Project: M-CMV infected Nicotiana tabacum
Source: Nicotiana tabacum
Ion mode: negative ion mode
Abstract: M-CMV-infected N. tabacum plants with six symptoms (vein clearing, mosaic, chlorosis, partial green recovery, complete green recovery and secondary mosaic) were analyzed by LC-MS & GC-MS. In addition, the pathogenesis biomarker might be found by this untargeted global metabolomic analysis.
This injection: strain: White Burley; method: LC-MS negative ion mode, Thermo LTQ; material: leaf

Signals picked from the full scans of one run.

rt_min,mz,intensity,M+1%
0.56,191.0,1.0e5,7
0.56,173.0,4.6e4,8
0.59,132.9,3.2e6,3
0.59,203.0,8.2e3,-
0.60,194.8,3.3e5,4
0.60,117.1,1.1e5,6
0.60,144.9,1.1e5,-
0.60,230.9,9.4e4,-
0.60,103.0,7.2e4,-
0.60,266.8,6.7e4,8
0.60,115.1,4.9e4,-
0.60,275.1,4.8e4,12
0.60,259.1,4.4e4,-
0.60,357.0,2.7e4,-
0.60,292.7,2.6e4,-
0.60,274.0,1.5e4,-
0.60,206.9,1.1e4,-
0.60,454.8,9.0e3,17
0.60,390.6,8.8e3,-
0.60,393.0,8.4e3,-
0.60,300.1,6.4e3,-
0.60,243.0,9.8e3,-
0.61,145.9,4.0e5,7
0.61,132.0,3.5e5,-
0.61,333.1,5.1e4,10
0.61,243.9,4.8e4,-
0.62,96.9,9.2e5,3
0.62,135.0,4.3e5,-
0.62,191.0,3.2e5,6
0.62,209.0,1.4e5,-
0.62,175.0,5.7e4,-
0.62,105.1,4.7e4,-
0.62,81.0,3.9e4,-
0.62,196.9,3.6e4,-
0.62,181.9,3.5e4,-
0.62,171.0,2.5e4,-
0.62,252.9,2.3e4,-
0.62,168.0,2.0e4,-
0.62,307.0,1.8e4,-
0.62,268.9,1.6e4,-
0.62,279.0,1.6e4,26
0.62,308.1,1.5e4,-
0.62,83.0,1.4e4,-
0.62,400.8,1.3e4,-
0.62,327.0,1.3e4,-
0.62,277.0,1.2e4,-
0.62,201.1,1.2e4,-
0.62,418.9,1.1e4,28
0.62,184.0,1.1e4,-
0.62,233.0,9.9e3,-
0.62,218.0,9.6e3,-
0.62,289.0,8.9e3,-
0.62,385.0,7.8e3,-
0.62,309.1,7.2e3,-
0.62,303.0,6.9e3,-
0.62,351.0,6.8e3,-
0.62,270.0,6.6e3,-
0.62,342.0,6.6e3,-
0.62,322.0,6.1e3,-
0.62,211.0,3.1e4,-
0.62,198.0,2.2e4,-
0.62,254.0,2.1e4,-
0.62,93.0,1.1e4,-
0.62,204.0,8.8e3,-
0.62,229.1,8.5e3,-
0.62,172.1,8.4e3,-
0.62,252.1,7.7e3,-
0.62,111.0,7.3e3,-
0.62,206.0,6.7e3,-
0.62,301.1,6.5e3,-
0.62,402.0,6.2e3,-
0.62,436.7,6.0e3,-
0.63,167.0,2.6e4,-
0.63,212.1,1.9e4,-
0.63,120.0,1.1e4,-
0.63,183.0,1.1e4,-
0.63,136.9,1.0e4,-
0.63,109.0,9.1e3,-
0.63,205.0,7.7e3,-
0.63,139.9,7.4e3,-
0.63,169.0,7.0e3,-
0.63,380.0,6.7e3,-
0.63,309.9,6.6e3,-
0.63,294.0,6.4e3,-
0.63,380.9,6.0e3,-
0.63,271.9,6.0e3,-
0.64,125.0,3.8e5,3
0.64,210.0,9.6e4,-
0.64,131.1,8.0e4,-
0.64,135.9,4.5e4,-
0.64,137.9,2.7e4,-
0.64,226.0,1.7e4,-
0.64,237.0,1.6e4,-
0.64,239.0,8.8e3,-
0.64,238.0,7.5e3,-
0.64,340.0,7.2e3,-
0.64,440.8,6.7e3,-
0.64,339.0,6.4e3,-
0.64,707.9,6.3e3,67
0.64,295.1,6.2e3,-
